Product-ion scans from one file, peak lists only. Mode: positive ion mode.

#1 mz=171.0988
52.9452|22%
55.0557|22%
57.9360|19%
69.0324|32%
71.0875|30%
94.9431|41%
96.9355|100%
97.9381|69%
98.9588|8%
140.8975|23%

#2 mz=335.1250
45.0342|10%
89.0593|4%
168.9585|18%
198.9913|5%
213.1487|5%
218.1841|22%
220.9762|15%
224.1315|19%
277.1098|15%
335.1292|100%

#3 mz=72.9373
43.0171|5%
44.0131|14%
44.0492|8%
45.0335|41%
55.0540|9%
55.9343|54%
56.2222|3%
56.3438|7%
57.0322|11%
72.9370|100%

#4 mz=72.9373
41.0386|8%
42.0340|9%
43.0191|3%
43.0332|5%
44.0492|10%
45.0339|40%
55.9343|49%
57.0562|12%
71.0723|4%
72.9368|100%

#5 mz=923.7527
503.1029|1%
583.8771|1%
684.7226|1%
819.6726|1%
832.6436|1%
855.7361|1%
856.5893|1%
874.2654|1%
919.2615|1%
923.7435|100%

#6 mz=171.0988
52.9471|55%
53.9475|13%
55.0534|14%
68.0249|37%
70.9399|19%
93.9737|100%
94.9700|9%
97.9378|14%
98.9360|18%
115.0531|21%

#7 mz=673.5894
90.0547|2%
161.1297|3%
226.9504|5%
255.1487|1%
305.2436|27%
313.1906|1%
369.3504|3%
490.8452|2%
610.9680|2%
673.5862|100%

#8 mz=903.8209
263.2358|13%
601.5201|34%
602.5230|48%
603.5320|37%
604.5371|80%
605.5402|42%
606.5513|59%
630.5578|7%
886.7893|8%
903.8205|100%

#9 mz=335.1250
91.0526|17%
109.0984|8%
228.8549|9%
258.7899|4%
270.8770|19%
277.8423|21%
289.1450|2%
303.1287|10%
317.2479|19%
335.1273|100%

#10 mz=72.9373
43.0311|7%
45.0343|51%
55.9347|77%
57.0572|11%
72.9374|100%

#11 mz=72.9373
41.0383|36%
42.0331|5%
43.0174|12%
44.0126|3%
44.0498|12%
44.9981|23%
45.0339|70%
45.1219|3%
55.9345|51%
72.9368|100%

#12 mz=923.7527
265.1606|1%
327.2850|1%
342.9140|1%
542.8692|2%
791.0047|1%
803.6129|1%
885.7201|1%
923.7463|100%

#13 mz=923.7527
226.9556|2%
287.9829|1%
447.3402|1%
583.5430|3%
718.8501|2%
855.7493|1%
865.7580|2%
901.7797|2%
917.4630|1%
923.7430|100%

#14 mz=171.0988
53.9466|22%
69.0680|32%
72.0437|26%
84.9299|54%
93.9655|17%
97.9356|100%
153.8597|49%

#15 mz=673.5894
95.0851|2%
305.2432|12%
323.9432|1%
331.9136|2%
369.2169|2%
470.9420|3%
567.7004|2%
573.5620|2%
606.1536|2%
673.5870|100%

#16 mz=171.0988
44.0519|44%
54.0338|47%
82.9581|38%
96.9360|100%
108.9587|27%

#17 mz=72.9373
41.0395|8%
43.0539|14%
44.0123|3%
44.9961|6%
45.0335|83%
55.9348|72%
58.0423|10%
72.9371|100%

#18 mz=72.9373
41.0395|9%
43.0181|43%
44.0497|9%
45.0339|79%
46.0654|9%
55.0172|4%
55.9345|53%
72.9372|100%

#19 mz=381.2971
83.0864|50%
85.1011|47%
90.9731|52%
204.9759|48%
271.2031|40%
275.2718|86%
295.1826|37%
322.1093|34%
350.1978|59%
381.3015|100%

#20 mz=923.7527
226.9514|7%
369.3559|3%
414.8661|2%
516.8472|2%
651.7921|1%
720.7828|3%
726.3869|2%
847.1396|2%
889.5399|2%
923.7460|100%

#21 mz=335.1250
90.9775|26%
175.1285|7%
201.8917|6%
238.0588|8%
242.2433|17%
275.1968|5%
275.8261|8%
279.0604|17%
315.0839|12%
335.1242|100%

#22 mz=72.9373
41.0391|9%
42.0331|13%
43.0178|12%
44.9964|14%
45.0337|49%
54.0415|5%
55.9346|89%
57.0566|15%
58.0610|7%
72.9366|100%

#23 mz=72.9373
43.0177|27%
43.0405|10%
44.0491|35%
45.0335|89%
55.9345|100%
72.9372|96%

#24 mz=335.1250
85.0993|28%
89.0590|14%
158.1334|21%
165.8743|13%
196.8913|26%
214.2230|8%
279.0525|10%
303.2270|30%
315.1642|45%
335.1274|100%

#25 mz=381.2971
61.0392|85%
89.0584|79%
90.9769|79%
147.0808|87%
253.2473|50%
270.8708|48%
273.8711|51%
313.2587|49%
319.8115|77%
381.2986|100%

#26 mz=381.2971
64.9756|9%
71.0835|15%
109.1012|21%
137.1331|6%
151.1440|11%
171.0578|11%
248.9941|13%
313.2214|7%
349.0975|11%
381.2972|100%

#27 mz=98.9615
53.9384|19%
55.9341|20%
80.9735|100%

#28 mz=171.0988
52.9485|11%
68.9337|100%
69.0684|22%
94.9729|21%
96.9385|44%
139.0718|6%
140.9116|49%
153.0674|58%

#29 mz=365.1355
81.0692|15%
90.9743|24%
177.8758|10%
218.9545|8%
229.9043|10%
246.8579|7%
274.8339|8%
275.7969|6%
297.9468|6%
365.1317|100%

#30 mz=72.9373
41.0381|20%
42.0336|17%
43.0173|6%
44.0494|36%
45.0339|100%
55.0549|5%
55.9345|71%
56.0500|8%
72.9364|58%

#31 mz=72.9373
41.0386|29%
43.0180|17%
44.0132|9%
44.0505|34%
44.9985|8%
45.0343|75%
55.0554|8%
55.9337|47%
57.0332|16%
72.9372|100%

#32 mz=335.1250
90.9736|5%
91.0538|26%
124.0374|5%
198.9719|15%
226.8869|5%
230.8487|11%
275.0983|5%
275.9306|7%
284.8693|7%
335.1249|100%

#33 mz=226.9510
69.0695|7%
70.9430|8%
73.0386|19%
90.9764|100%
96.0885|4%
167.0179|12%
184.2078|3%

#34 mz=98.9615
62.9618|14%
70.9419|23%
80.9744|100%

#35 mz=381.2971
46.0666|20%
80.9455|17%
87.0456|7%
95.0822|10%
111.1146|20%
147.0768|7%
158.9660|14%
167.0687|27%
207.0276|20%
381.2978|100%

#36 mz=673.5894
142.1761|7%
226.9496|7%
305.2389|13%
324.8929|2%
397.2459|5%
398.8959|2%
629.0927|6%
639.0670|4%
656.4615|2%
673.5850|100%

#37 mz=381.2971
81.0656|17%
105.0320|28%
213.0449|5%
287.2314|13%
297.7706|15%
317.0815|5%
321.1715|8%
335.1832|5%
335.2939|8%
381.2987|100%

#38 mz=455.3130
79.8855|4%
115.0611|4%
188.0412|10%
231.0578|6%
290.7757|4%
315.1538|15%
318.7906|4%
318.8792|7%
363.7807|4%
455.3107|100%

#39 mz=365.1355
93.0675|6%
100.0762|8%
185.0433|4%
208.0547|6%
243.0956|4%
265.1335|8%
276.8168|6%
307.2679|5%
347.2603|5%
365.1354|100%

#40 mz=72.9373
41.0387|26%
43.0181|19%
44.0502|13%
45.0335|33%
45.2671|4%
55.9349|100%
57.0330|14%
72.9370|80%

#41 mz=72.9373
43.0180|45%
44.0135|11%
44.0492|11%
45.0337|69%
55.9345|100%
70.0646|10%
72.9372|90%

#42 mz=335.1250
46.0658|24%
74.0965|19%
99.0460|15%
117.0683|20%
200.8706|8%
201.1011|7%
217.1930|10%
258.9923|10%
275.0840|9%
335.1251|100%

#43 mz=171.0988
67.0547|88%
81.9453|80%
81.9728|3%
93.9735|52%
94.9626|10%
97.9366|100%
98.9587|18%
112.0719|47%

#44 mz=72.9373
41.0384|22%
43.0193|4%
43.1883|4%
44.0134|18%
44.0499|10%
45.0338|100%
45.1015|5%
53.0380|11%
55.9345|48%
72.9377|66%

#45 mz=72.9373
41.1029|12%
42.0336|11%
43.0172|4%
44.0476|7%
45.0337|68%
55.9347|100%
57.0352|6%
57.0515|13%
58.0648|14%
72.9374|68%

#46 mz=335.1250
90.9781|35%
135.0243|7%
150.0019|16%
157.0800|11%
164.9272|20%
219.1042|15%
259.0019|8%
289.1288|20%
291.0648|8%
335.1252|100%

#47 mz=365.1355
46.0644|2%
92.9803|9%
99.9573|11%
201.1083|8%
201.8610|3%
243.1016|9%
275.8041|8%
296.8655|3%
365.1364|100%

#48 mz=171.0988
52.9374|27%
78.0327|100%
78.0527|10%
86.9543|99%
93.9710|7%
97.9366|89%
137.9609|7%
143.0649|38%

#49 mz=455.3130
100.1061|5%
187.0309|4%
274.7956|13%
290.7857|4%
315.1563|5%
319.7899|5%
329.1655|11%
391.1688|3%
409.7932|7%
455.3119|100%

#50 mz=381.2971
46.0653|34%
90.9779|33%
100.1140|4%
196.0881|7%
268.0343|25%
277.1342|8%
305.2805|22%
323.2585|5%
349.2296|5%
381.2942|100%

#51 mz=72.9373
41.0384|27%
41.0705|4%
43.0183|51%
43.0368|19%
43.0551|7%
44.0497|31%
45.0342|93%
55.9341|69%
57.0319|4%
72.9363|100%

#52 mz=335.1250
71.0858|21%
97.0617|3%
149.1292|10%
186.8593|13%
231.0834|12%
271.8761|5%
277.1724|11%
335.1220|100%

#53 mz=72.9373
41.0385|12%
42.0334|13%
43.0170|4%
44.0504|97%
45.0338|100%
45.2969|4%
55.9346|62%
56.0488|18%
57.0564|11%
72.9367|89%

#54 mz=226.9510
73.0401|12%
83.0875|3%
90.9763|100%
95.0845|4%
139.8631|8%
167.0174|18%

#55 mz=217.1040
55.9327|15%
80.9469|60%
84.9366|32%
97.9471|11%
111.0813|22%
127.0318|7%
140.8601|10%
156.8670|100%
184.9448|6%
217.1039|27%

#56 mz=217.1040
72.9370|68%
84.9367|100%
129.8713|28%
131.0816|38%
140.8729|41%
156.8657|64%
157.8677|57%
167.8578|30%
171.0058|30%
217.1038|99%

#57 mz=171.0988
56.9633|13%
75.0266|10%
80.9445|28%
86.0579|43%
93.9703|39%
94.9765|48%
97.9384|100%
98.9373|28%
126.8804|40%

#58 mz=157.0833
51.9383|25%
52.9484|100%
65.9432|18%
96.9363|62%
97.0642|49%
97.1011|55%
97.9436|20%

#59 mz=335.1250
46.0653|21%
90.9761|10%
200.0091|27%
212.8757|20%
220.9077|9%
228.9081|10%
229.2287|5%
303.1421|16%
303.2257|15%
335.1265|100%

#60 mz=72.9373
41.0385|26%
43.0176|10%
44.0500|89%
45.0336|80%
55.9341|46%
57.0323|5%
72.9369|100%

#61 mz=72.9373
41.0394|9%
42.0347|25%
43.0181|13%
44.0491|53%
45.0341|97%
45.0526|16%
55.9347|12%
57.0568|24%
70.0643|7%
72.9372|100%

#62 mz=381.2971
73.0403|16%
83.0855|59%
90.9774|95%
175.8679|50%
261.1098|13%
287.0029|25%
313.0332|15%
323.1458|19%
349.2314|21%
381.2948|100%

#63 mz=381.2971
73.0400|25%
119.0830|35%
123.1151|22%
153.1225|9%
158.9605|14%
251.0924|17%
269.9639|5%
333.0565|12%
338.2412|12%
381.2957|100%

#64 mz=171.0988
58.0633|69%
69.0694|60%
81.9479|14%
82.1180|11%
93.9737|100%
94.0180|4%
94.9734|88%
114.9575|67%
125.8957|47%
126.9846|38%

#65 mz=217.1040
55.9338|53%
72.9368|30%
84.9388|70%
115.0376|30%
127.9532|30%
156.8674|94%
161.0939|60%
162.0897|37%
171.8526|22%
217.1024|100%

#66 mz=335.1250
64.9773|30%
85.0639|25%
87.0430|47%
118.9731|46%
228.9084|37%
258.9896|17%
259.8471|25%
290.9643|12%
308.1274|16%
335.1248|100%

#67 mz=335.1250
68.9935|28%
90.9737|11%
177.2040|4%
183.0754|12%
213.0765|21%
213.1104|2%
258.0034|18%
258.9906|24%
274.1059|16%
335.1272|100%

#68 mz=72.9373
41.0397|27%
42.0670|12%
43.0187|70%
43.0535|7%
44.0493|38%
45.0341|69%
55.9350|95%
58.0395|6%
72.9372|100%

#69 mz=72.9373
42.0333|11%
43.0185|36%
44.0132|9%
44.0497|28%
45.0336|100%
55.9345|86%
72.9372|58%

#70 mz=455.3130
90.0898|13%
90.9763|7%
171.0002|3%
242.0265|11%
251.9218|9%
329.1747|1%
346.9873|1%
380.7932|2%
409.7829|5%
455.3101|100%

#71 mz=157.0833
52.9481|82%
55.0543|29%
61.0392|51%
67.9326|30%
68.9416|29%
70.9575|28%
83.9279|44%
96.9376|100%
124.9561|27%
128.0603|15%

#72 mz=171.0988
52.9397|33%
53.9377|29%
68.9355|36%
93.9660|79%
94.9738|62%
96.9350|29%
98.9603|100%
99.0039|4%
120.9368|8%
128.0583|84%

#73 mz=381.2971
90.9759|21%
100.1141|30%
115.9599|15%
265.1595|15%
273.7909|12%
294.0493|23%
313.1655|10%
338.2602|27%
349.2678|37%
381.2928|100%

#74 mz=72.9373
41.0395|15%
42.0341|22%
44.0494|15%
45.0340|76%
55.9346|64%
56.0372|3%
58.0651|10%
72.9367|100%

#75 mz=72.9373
41.0395|10%
42.0339|28%
43.0181|17%
44.0498|38%
45.0331|60%
55.9340|58%
58.0417|12%
72.9372|100%

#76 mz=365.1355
64.9783|11%
126.0538|17%
148.1162|3%
203.0551|20%
229.0761|5%
262.2119|18%
263.1266|3%
273.7922|4%
307.2708|14%
365.1346|100%

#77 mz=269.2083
64.9771|70%
73.0404|100%
73.0847|58%
85.0972|8%
130.8672|35%
146.8619|4%
165.1248|9%
269.2078|80%

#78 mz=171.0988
55.9339|11%
61.0390|100%
68.9337|12%
68.9664|28%
92.9653|62%
96.9365|34%
97.9364|70%
110.9542|17%
114.0698|29%
144.0542|92%

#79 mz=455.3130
71.0854|7%
90.9763|5%
119.0868|7%
232.1395|4%
290.7879|5%
315.1574|6%
320.8095|5%
409.7878|11%
410.7855|4%
455.3108|100%

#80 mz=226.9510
69.0714|5%
81.0689|4%
90.9763|100%
100.1111|7%
119.0848|5%
125.0952|6%
137.0059|15%
167.0174|20%
167.8582|9%

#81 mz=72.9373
41.0400|5%
42.0108|8%
42.0337|7%
43.0171|6%
43.0539|9%
44.0501|23%
45.0335|74%
46.0646|16%
55.9346|46%
72.9370|100%

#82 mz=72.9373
41.0390|59%
43.0171|14%
44.0497|39%
45.0343|100%
45.0593|3%
45.1621|3%
45.5649|5%
55.9346|58%
72.9372|87%

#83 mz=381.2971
46.0667|57%
83.0817|20%
85.0998|29%
90.9768|20%
97.0992|22%
100.1119|55%
201.8037|21%
222.8796|21%
358.6793|23%
381.2997|100%

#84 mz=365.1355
64.9773|12%
88.9775|11%
159.0283|10%
199.8161|11%
203.0504|12%
235.9746|9%
262.2073|12%
307.2155|5%
321.2805|9%
365.1359|100%

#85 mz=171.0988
56.9634|46%
68.9328|28%
88.9770|70%
93.9685|61%
93.9855|11%
96.9371|100%
97.9421|26%
98.9425|51%
127.0695|19%
139.8849|63%

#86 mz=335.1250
64.9759|18%
85.1008|28%
99.0450|16%
127.9524|10%
164.9300|11%
174.0491|3%
199.7941|18%
207.0326|3%
277.1478|7%
335.1219|100%

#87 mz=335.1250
46.0661|16%
105.0017|9%
105.0695|7%
192.1296|9%
219.1638|7%
229.9076|17%
233.0556|26%
259.0635|24%
303.1548|12%
335.1237|100%

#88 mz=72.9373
41.0392|10%
42.9993|4%
43.0180|25%
44.0134|5%
44.0493|27%
45.0339|100%
55.9345|55%
58.0580|4%
72.9370|74%

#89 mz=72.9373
43.0185|31%
44.0499|9%
44.9989|23%
45.0334|36%
45.0522|18%
45.2836|6%
55.9343|71%
56.0495|11%
58.0649|13%
72.9368|100%

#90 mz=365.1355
149.1308|11%
167.1395|16%
177.9042|7%
184.0473|17%
251.1276|11%
273.0999|11%
277.2560|10%
319.7928|17%
333.2764|6%
365.1356|100%

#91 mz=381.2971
43.0189|33%
46.0659|52%
57.0686|37%
64.9768|32%
90.9764|38%
147.0784|30%
203.0269|28%
235.9054|28%
255.1693|35%
381.2963|100%

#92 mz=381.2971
44.0551|27%
46.0646|38%
107.0868|31%
109.0996|7%
139.0356|6%
276.8972|13%
280.8084|10%
320.2330|8%
337.2279|20%
381.2954|100%

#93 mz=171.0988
52.9473|86%
55.0526|53%
60.9381|70%
66.0471|100%
71.0854|30%
72.9353|87%
79.9364|44%
92.9633|40%
94.9420|15%
97.9385|25%

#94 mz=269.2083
57.0701|41%
64.9762|46%
73.0387|100%
118.1249|17%
148.1091|16%
149.1301|35%
153.8803|10%
161.8694|16%
226.2510|21%
269.2092|77%

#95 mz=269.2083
69.0702|85%
73.0373|50%
93.0677|18%
99.0765|63%
164.1092|19%
183.0657|28%
269.2114|100%

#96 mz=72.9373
41.0377|10%
43.0168|2%
43.0329|5%
44.0496|18%
45.0337|12%
45.6701|2%
55.9342|64%
72.9370|100%

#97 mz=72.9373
41.0380|8%
43.0180|10%
44.0502|10%
45.0154|9%
45.0339|68%
45.0518|16%
55.9345|100%
57.0572|6%
58.0657|5%
72.9364|99%

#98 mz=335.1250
109.0637|38%
123.0823|23%
196.0350|9%
222.8657|8%
226.8897|5%
240.8883|9%
249.1291|5%
278.1945|8%
303.1247|36%
335.1255|100%

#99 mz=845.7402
158.9655|4%
166.0941|7%
189.0993|4%
414.3828|10%
415.3875|40%
429.3667|86%
663.8234|7%
754.9662|6%
812.5714|4%
845.7343|100%

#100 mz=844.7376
150.1013|6%
226.9505|6%
262.9198|6%
414.3845|54%
415.3884|5%
429.3331|4%
429.3715|20%
578.4257|2%
781.7281|6%
844.7285|100%

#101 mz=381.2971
57.0696|19%
64.9776|20%
90.9757|86%
107.9662|27%
242.0716|19%
244.9910|24%
280.8093|17%
335.1904|23%
335.2122|26%
381.2977|100%

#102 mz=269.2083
69.0684|22%
73.0408|100%
73.0652|6%
101.0672|10%
111.1141|24%
127.0344|27%
131.0645|43%
143.0894|4%
183.1462|12%
269.2063|37%

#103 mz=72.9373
41.0397|16%
44.0499|55%
45.0336|20%
45.1527|13%
45.4972|4%
55.9342|100%
56.0849|3%
70.0643|13%
72.9373|69%

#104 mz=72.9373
41.0383|15%
42.0334|4%
43.0178|16%
44.0128|8%
44.0472|4%
45.0331|43%
45.1687|2%
55.9346|32%
57.0575|2%
72.9365|100%

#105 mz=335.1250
90.9772|38%
123.0774|10%
158.0194|8%
226.8869|9%
245.7958|11%
275.1808|14%
279.0597|13%
299.1211|22%
303.1437|15%
335.1260|100%

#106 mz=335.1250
43.0539|17%
108.0536|13%
109.0962|7%
189.0494|19%
199.8960|18%
199.9254|2%
205.1939|10%
237.1027|3%
292.1014|11%
335.1249|100%

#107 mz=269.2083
64.9770|100%
73.0367|8%
83.0821|96%
85.1001|26%
88.9780|88%
131.0886|14%
134.9184|50%
237.1046|72%
237.1356|34%
238.1806|15%

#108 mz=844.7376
149.0956|6%
172.1029|5%
189.1255|4%
378.8944|5%
414.3857|45%
415.3912|9%
429.3690|15%
708.8198|5%
776.4047|3%
844.7289|100%

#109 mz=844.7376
149.0939|3%
158.9645|3%
200.9501|8%
371.3305|3%
414.3820|40%
415.3907|10%
429.3687|13%
441.2915|4%
578.4177|4%
844.7254|100%

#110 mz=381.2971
57.0702|12%
63.0456|8%
64.9772|13%
90.9766|10%
191.0610|4%
209.0231|24%
308.2386|8%
335.2979|6%
348.9666|5%
381.2928|100%

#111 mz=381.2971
84.9598|15%
100.1114|18%
202.8099|22%
305.8368|9%
335.1908|15%
338.1364|13%
338.1726|10%
339.2020|21%
349.1646|15%
381.2960|100%

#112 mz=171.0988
46.0643|83%
53.9481|100%
68.9331|16%
79.9508|49%
93.9759|25%
94.9775|86%
98.9596|61%
99.9450|23%
143.0845|44%
171.0963|64%

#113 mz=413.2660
271.8654|8%
277.8031|6%
279.8200|10%
292.7953|6%
301.1382|31%
307.8097|6%
353.8139|9%
355.1459|8%
367.7983|12%
413.2625|100%

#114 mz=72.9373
41.0390|7%
44.0497|9%
45.0336|40%
55.9345|73%
72.9367|100%

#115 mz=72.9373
41.0385|36%
43.0178|20%
44.0506|11%
45.0337|57%
55.9346|65%
72.9364|100%

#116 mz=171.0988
67.9334|100%
83.0846|22%
93.0405|26%
93.0578|92%
96.9357|88%
97.1012|49%
97.9372|80%
110.9490|14%
127.0706|21%
156.0231|34%

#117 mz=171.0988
52.9471|29%
53.9476|59%
78.0325|36%
85.0637|35%
93.0343|43%
93.9672|53%
94.9714|71%
96.9393|15%
97.9381|86%
98.9613|100%

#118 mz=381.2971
57.0323|90%
64.9787|48%
90.9734|40%
115.0748|40%
153.0830|38%
213.1220|33%
255.2075|75%
261.9018|35%
267.0312|48%
381.2992|100%

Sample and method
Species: Homo sapiens
MS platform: 6545 Q-TOF LC/MS
Study: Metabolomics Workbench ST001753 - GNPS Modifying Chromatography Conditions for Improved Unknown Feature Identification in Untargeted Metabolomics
